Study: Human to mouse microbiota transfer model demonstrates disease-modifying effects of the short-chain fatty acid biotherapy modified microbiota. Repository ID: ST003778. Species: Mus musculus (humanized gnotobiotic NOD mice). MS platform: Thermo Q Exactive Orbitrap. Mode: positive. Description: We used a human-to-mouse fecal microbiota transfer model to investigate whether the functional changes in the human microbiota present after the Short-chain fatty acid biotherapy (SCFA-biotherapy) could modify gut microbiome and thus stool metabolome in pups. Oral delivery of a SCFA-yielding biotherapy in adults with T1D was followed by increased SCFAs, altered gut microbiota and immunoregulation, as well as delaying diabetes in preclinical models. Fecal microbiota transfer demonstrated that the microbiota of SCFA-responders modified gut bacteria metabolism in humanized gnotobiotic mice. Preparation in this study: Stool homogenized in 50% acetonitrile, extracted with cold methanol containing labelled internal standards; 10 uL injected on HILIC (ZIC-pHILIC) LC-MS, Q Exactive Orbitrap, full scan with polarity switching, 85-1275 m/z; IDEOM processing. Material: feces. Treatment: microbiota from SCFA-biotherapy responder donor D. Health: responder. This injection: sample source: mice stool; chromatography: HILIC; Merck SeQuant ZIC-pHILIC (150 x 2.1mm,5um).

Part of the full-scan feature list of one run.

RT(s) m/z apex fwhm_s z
185 578.517 6.9e6 22 1
188 594.511 1.2e7 25 1
191 608.469 9.4e6 19 1
191 680.476 9.3e6 15 1
192 596.527 1.0e7 24 1
193 634.542 2.4e7 23 1
193 490.427 2.2e7 18 1
193 569.477 7.6e6 24 1
195 636.556 1.4e7 20 1
196 429.373 1.2e7 27 -
202 420.312 3.4e7 45 1
202 495.309 1.1e7 26 1
202 535.271 7.8e6 52 -
203 734.576 6.7e6 17 1
204 372.311 8.1e7 50 1
204 355.285 3.4e7 50 1
204 263.237 1.0e7 50 1
204 337.274 8.6e6 28 1
209 217.159 4.5e7 21 1
210 299.259 2.2e7 24 -
210 316.285 1.9e7 23 1
210 353.269 1.5e7 58 1
210 370.296 1.3e7 65 1
210 314.269 1.1e7 19 -
210 283.264 1.0e7 19 -
210 318.301 8.9e6 17 1
211 324.290 1.5e7 74 -
212 295.227 2.8e7 23 1
212 277.217 1.5e7 23 1
212 281.249 1.1e7 30 1
212 393.286 7.5e6 59 -
213 398.201 7.0e6 16 -
214 488.276 1.5e7 25 -
215 235.170 2.3e7 19 1
215 432.239 1.3e7 61 -
215 293.212 6.6e6 60 -
215 413.211 6.2e6 16 1
216 215.144 1.4e7 16 1
217 279.232 4.7e7 29 1
217 330.265 1.1e7 19 1
